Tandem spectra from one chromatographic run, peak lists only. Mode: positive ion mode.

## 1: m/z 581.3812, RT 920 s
133.0911/61.9|137.1297/39.5|226.9471/42.5|232.0810/61.9|242.9217/40.3|243.1215/57.5|259.1375/74.6|265.9780/41.0|281.1898/41.0|290.2292/47.0|318.2393/79.1|320.2477/38.8|321.2350/67.9|331.1749/41.0|336.2401/61.9|447.3429/38.8|523.2689/45.5|579.3237/71.7|579.3815/100.0

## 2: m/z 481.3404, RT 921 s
102.0363/35.5|107.9644/44.5|109.1063/34.2|116.0511/100.0|119.0830/64.5|125.1010/39.3|127.1119/37.4|135.0723/34.2|158.0131/56.1|187.0971/34.8|198.0428/35.5|199.9741/57.4|234.0978/43.2|236.9832/54.8|279.0061/38.7|279.1284/36.1|283.2598/58.7|301.1297/38.1|339.1270/42.6|345.3522/36.1|357.1508/34.2|360.1591/35.5|376.3171/38.7|393.0841/34.8|411.2228/40.0|479.2317/40.0|479.2910/69.7|479.3305/89.0

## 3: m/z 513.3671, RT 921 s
95.0876/2.0|113.1339/1.3|133.0888/4.5|165.0076/1.5|172.1135/3.5|177.1181/2.2|189.0463/1.5|228.2335/1.7|256.2620/6.6|283.2633/3.9|284.2682/2.6|291.2083/1.3|315.1296/1.4|318.2348/2.3|345.1732/1.3|347.1444/1.4|347.3346/1.4|369.0818/1.5|425.2450/2.0|426.8134/1.7|495.1989/1.4|496.2452/1.6|497.4229/1.4|511.0332/1.3|511.2593/2.5|511.3004/1.6|511.3983/100.0|511.7943/1.5

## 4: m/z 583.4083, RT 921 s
133.0915/1.4|135.0112/1.3|156.0706/1.3|186.0797/1.1|290.2069/1.4|318.2374/1.6|318.2683/1.0|383.1810/1.0|397.2655/1.3|471.2932/1.1|517.3910/1.7|581.3643/90.6|581.5652/1.0|583.4138/100.0

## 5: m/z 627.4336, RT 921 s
113.0998/1.8|132.0539/1.9|147.0969/1.7|166.1186/1.8|172.1270/2.6|185.1116/1.8|227.1201/2.0|227.1485/1.8|255.9338/1.7|297.0937/2.1|319.2422/2.6|333.2152/2.2|334.2302/1.9|352.2531/1.8|375.2174/1.9|389.2875/2.1|437.1949/2.1|438.7880/2.0|447.2891/2.4|466.3323/1.8|474.3699/1.8|556.7332/2.1|559.6334/1.9|561.4066/2.6|561.4622/1.8|577.7614/2.1|625.3881/100.0|627.4415/78.3

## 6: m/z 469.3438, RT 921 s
116.0533/8.9|129.9868/2.1|130.0026/1.3|133.0856/1.0|135.1007/1.2|149.1280/1.2|172.1140/22.9|173.1210/2.3|174.1268/1.2|179.1398/1.8|189.1647/1.1|210.0975/1.2|248.0647/1.0|286.0256/1.2|325.1344/1.2|333.0721/1.2|334.2318/3.3|411.3067/1.3|426.4398/1.1|467.3695/100.0|467.5372/1.2|469.3495/74.3

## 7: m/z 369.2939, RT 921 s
115.0693/11.9|123.1253/8.8|145.0729/9.5|157.9890/10.6|158.1057/9.3|174.0364/9.1|184.9923/9.3|190.0581/13.0|218.1783/9.3|226.9588/10.2|232.0885/15.0|243.1504/9.5|257.0244/9.5|260.1151/13.9|273.1064/10.2|278.2474/9.1|281.2287/9.5|282.7314/9.1|283.2609/11.9|283.3072/9.5|283.3485/13.0|323.3857/14.6|324.3226/82.1|325.3353/32.7|349.2110/10.2|367.1474/13.0|367.2749/9.7|369.2990/100.0

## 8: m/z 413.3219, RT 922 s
95.0837/1.5|106.0620/1.8|107.0952/1.8|120.0873/1.8|126.1343/1.5|150.1153/1.5|154.9669/1.8|158.0930/1.5|158.9680/2.3|171.1703/1.6|172.1153/2.4|189.0101/2.0|190.1205/1.5|217.1081/1.8|218.0777/2.9|220.1453/1.7|224.9711/1.8|246.1062/1.5|262.1112/1.9|271.0659/1.5|279.1893/2.5|281.1165/1.8|302.2406/1.5|336.3175/1.8|345.2554/2.9|353.2830/1.6|411.3458/35.1|413.3234/100.0

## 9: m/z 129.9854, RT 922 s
97.0056/10.4|100.0088/10.1|100.9548/10.1|103.9570/33.6|106.0114/9.9|108.9481/13.1|116.9654/7.8|121.9662/100.0|126.9597/6.9

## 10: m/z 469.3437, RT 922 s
116.0525/6.7|120.0774/0.7|128.1433/1.2|129.9852/2.8|158.9610/1.0|171.0983/0.7|172.1145/10.3|173.1193/1.1|174.1262/1.0|184.9023/0.7|189.0661/0.8|194.0577/0.8|215.0897/0.9|217.0068/0.8|236.9780/1.3|240.1224/0.9|260.0540/1.0|289.9142/0.8|312.2442/0.9|320.2586/0.9|330.9613/0.9|367.2129/0.7|388.9125/0.8|424.3577/0.8|467.3674/61.6|467.4655/2.8|467.5214/1.5|469.3469/100.0

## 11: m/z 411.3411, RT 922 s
109.0991/2.9|111.1156/2.5|117.0243/2.4|121.0983/3.2|129.9892/5.8|172.1244/3.1|173.0184/2.8|190.1198/2.3|199.9962/3.0|204.0470/3.3|204.0876/2.4|220.9796/2.9|228.2363/3.0|235.0693/3.4|245.1059/3.0|246.0878/2.7|259.0434/3.0|264.1251/3.2|266.2128/2.7|288.1082/3.1|298.2224/9.9|299.2719/3.3|301.0656/3.4|337.2314/2.6|341.2293/4.6|371.1717/3.4|403.9833/2.7|411.3401/100.0

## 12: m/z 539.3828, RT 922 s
343.1653/1.7|537.2679/1.5|537.3390/100.0

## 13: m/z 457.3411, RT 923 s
118.9736/10.9|119.0875/19.7|135.0822/10.7|167.1008/12.2|170.9623/15.9|184.9796/16.6|189.0110/24.7|200.2001/11.5|202.1584/10.7|204.1326/10.9|232.9764/11.5|239.0913/11.5|252.1488/12.0|302.2528/44.4|303.9437/12.2|313.1517/13.4|316.1378/12.0|318.2442/12.0|319.2435/18.3|320.2473/26.6|320.2860/11.9|329.0927/11.9|347.0978/10.9|349.1664/11.1|351.2239/16.3|441.2227/12.4|455.3687/100.0|455.4751/11.1

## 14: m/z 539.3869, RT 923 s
129.9904/0.7|133.0810/0.5|256.2593/1.3|311.2946/1.1|493.3981/0.6|537.3398/50.3|537.4949/0.6|539.3891/100.0

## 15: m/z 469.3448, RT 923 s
116.0520/9.5|116.0891/1.2|117.0534/1.3|128.1023/1.2|129.9837/2.0|133.0834/4.8|134.1059/1.3|149.1366/1.3|157.1352/1.2|163.1487/1.4|167.0979/1.8|172.1155/20.8|177.1138/1.5|181.0823/1.4|204.0949/1.4|211.0247/1.3|272.8874/1.3|336.2628/1.4|355.1068/1.7|361.2306/1.5|411.1857/1.4|414.1763/1.9|423.3539/1.3|467.1522/1.3|467.2237/1.8|467.3676/100.0|467.4503/5.1|467.5074/3.0

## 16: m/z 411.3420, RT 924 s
95.0839/6.3|101.0692/4.2|129.9855/8.9|130.0525/5.7|135.0100/4.7|170.9678/4.2|187.0790/10.7|209.0889/3.6|230.0706/5.1|235.0999/5.2|235.1953/4.2|244.9811/5.3|251.1158/5.5|259.1328/3.6|261.0620/4.1|268.9511/3.4|276.1333/4.2|301.0705/4.7|301.1359/3.7|304.2311/5.2|323.2993/4.9|343.2128/4.6|348.1474/7.4|352.4052/4.5|376.2866/4.1|391.1937/4.0|409.2522/10.5|411.3437/100.0

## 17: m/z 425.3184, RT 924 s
97.1005/4.8|99.1170/5.4|115.0779/4.4|116.0496/4.8|121.1024/6.3|127.1099/7.5|133.0828/8.2|141.0979/6.6|159.0448/5.9|167.1053/7.9|172.1079/6.0|189.0157/23.0|190.9075/4.5|207.0423/4.8|236.1016/4.8|251.9167/5.1|258.0415/4.5|299.1461/4.8|301.1497/10.5|304.1737/4.9|315.1237/9.4|318.2469/9.4|361.1733/5.3|361.2946/4.7|416.9922/5.4|423.3416/100.0|423.3816/31.3|425.3229/69.1

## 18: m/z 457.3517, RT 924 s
95.0851/0.8|118.9694/1.0|129.9834/1.0|134.0977/0.9|175.0862/0.9|195.1278/0.8|196.0238/0.7|212.0099/0.8|219.9928/0.7|242.0782/0.7|268.9475/0.9|287.9113/0.7|288.1140/0.7|292.2334/0.7|301.1126/0.7|302.2559/1.1|313.1579/1.0|315.1182/0.8|315.1706/0.7|320.2557/3.0|323.1171/0.9|330.2538/0.9|370.2453/0.7|373.2220/0.7|399.2199/1.6|455.3250/2.0|455.3603/3.0|457.3487/100.0

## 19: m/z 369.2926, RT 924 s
100.0741/9.4|120.0539/8.1|121.0545/7.9|129.9863/22.8|131.0062/14.2|143.1034/8.3|158.1048/12.7|175.0941/10.1|200.8787/10.9|202.2113/15.8|212.9705/9.6|214.1543/11.8|245.2216/12.5|263.1791/8.1|264.1480/8.8|283.2537/12.7|287.1022/14.4|293.2814/10.5|294.2608/14.0|301.1899/9.2|322.2301/9.6|324.3247/93.9|325.3311/20.6|352.3853/11.6|353.2350/8.5|354.2047/8.1|356.2453/12.0|369.2963/100.0

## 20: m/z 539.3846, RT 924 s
116.0518/0.9|186.0806/0.7|493.3720/0.9|537.3384/69.5|539.3901/100.0

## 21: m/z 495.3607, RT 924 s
320.2543/1.1|493.3102/100.0|495.3636/88.2

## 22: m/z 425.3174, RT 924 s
109.0982/4.3|127.1087/5.5|128.1112/4.0|129.9848/5.9|149.0243/3.5|167.1093/9.0|171.0204/3.5|185.1176/5.7|188.9206/3.5|189.0114/5.9|214.0437/3.5|232.0973/6.2|250.2303/3.4|288.1248/3.5|290.2079/5.1|296.1763/3.6|301.1479/9.8|315.1177/13.2|315.1587/3.6|316.1531/3.5|318.2324/6.0|320.2484/5.4|336.2007/3.7|340.3371/4.0|359.2085/7.9|423.2170/3.4|423.3430/70.4|425.3216/100.0

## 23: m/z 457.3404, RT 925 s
116.0544/22.2|129.9835/33.3|130.0058/22.2|133.0887/46.3|158.9628/30.1|164.1228/30.1|167.1027/23.6|172.1194/21.3|173.1357/23.6|175.1039/21.8|181.0852/33.8|189.0180/32.4|189.0326/27.8|233.9829/27.8|245.2153/21.8|289.3006/24.5|297.2271/24.5|320.2425/40.7|321.2614/43.5|329.0895/27.8|347.1013/23.6|351.2378/21.8|355.1294/23.1|386.2281/21.3|389.2844/26.4|419.2484/25.0|455.3557/100.0|455.4404/35.2

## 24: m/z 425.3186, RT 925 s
119.0842/27.7|120.0870/20.7|127.1150/6.4|149.0261/4.6|167.1022/4.8|170.9586/4.8|172.1137/4.7|175.1170/5.6|184.0281/5.3|189.0087/10.9|205.0342/7.0|228.9069/4.8|290.2083/5.4|292.2575/4.8|301.1384/13.9|315.0735/4.7|315.1200/5.5|315.1548/4.8|318.2386/10.5|319.2384/11.5|320.2805/8.1|352.2821/5.1|359.1999/5.0|422.4080/6.9|423.2330/4.9|423.3479/100.0|423.8057/4.8|425.3200/86.6

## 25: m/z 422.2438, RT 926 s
107.9630/2.8|119.0853/100.0|120.0883/13.2|127.0375/3.4|129.0940/2.7|133.0874/3.6|140.0613/2.5|141.9957/3.1|149.0199/3.0|162.0139/2.9|167.1110/5.0|186.0491/3.1|195.1291/3.9|199.0284/2.6|203.0405/3.2|223.1028/3.3|232.0911/5.1|246.1093/2.7|255.0640/2.5|261.0257/2.5|283.1020/2.9|286.9886/3.1|294.1295/3.4|304.1696/11.2|318.2433/3.1|419.3061/2.5|420.2925/18.4|420.3484/3.9

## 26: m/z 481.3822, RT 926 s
116.0521/6.1|122.0998/5.4|129.9879/9.8|137.1273/5.3|159.1144/4.9|163.0584/4.2|165.0119/5.7|172.1161/12.0|173.0771/5.1|204.0430/4.5|256.2547/7.8|262.2351/5.2|265.9622/4.9|281.0596/4.2|312.0766/4.5|323.1299/10.0|336.2494/8.0|341.2019/4.1|395.2719/4.8|428.3638/4.3|437.3495/4.4|440.1655/4.9|442.2294/4.8|474.7835/5.4|479.2470/5.4|479.3314/4.9|479.3610/5.0|481.3893/100.0

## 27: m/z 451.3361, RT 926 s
112.0498/1.1|156.0745/1.2|318.2371/1.0|336.1571/1.1|337.1554/1.8|449.2011/1.0|449.2860/100.0|451.3376/33.5

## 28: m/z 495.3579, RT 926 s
133.0833/1.2|200.1013/1.6|318.2460/1.0|493.3103/100.0|493.4601/1.2|495.3634/72.2

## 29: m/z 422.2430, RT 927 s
98.0303/4.7|109.1038/7.9|119.0847/100.0|120.0894/17.8|120.9655/5.4|126.9793/4.4|128.1142/4.0|129.9858/6.5|142.0605/4.4|158.9895/4.6|159.0793/4.5|160.9018/4.7|171.0647/4.4|181.0117/11.1|188.9954/6.5|205.0713/5.7|209.1034/4.3|222.2378/4.6|223.9875/4.6|289.1248/4.4|293.1292/4.3|304.1624/7.7|305.2341/5.0|318.2427/6.5|318.2904/5.6|336.1868/4.3|374.1317/5.1|420.2846/15.8

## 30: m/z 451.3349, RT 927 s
133.0786/1.1|142.0541/1.7|156.0774/1.4|199.0949/1.0|318.2407/1.7|337.1756/1.2|337.2553/1.3|449.1898/1.2|449.2854/100.0|449.4127/1.3|451.3364/55.6

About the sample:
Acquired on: compact
Preparation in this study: Cultures grown on Cheese Curd Agar, extracted with acetonitrile, analysed by LC-MS/MS on a Bruker compact instrument.
This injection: run type: medium control; method: LC-MS/MS, Bruker compact; extract: acetonitrile; medium: Cheese Curd Agar
Project: 20200304 WT laeA P.solitum extracts
Tags: fungi, laeA
Repository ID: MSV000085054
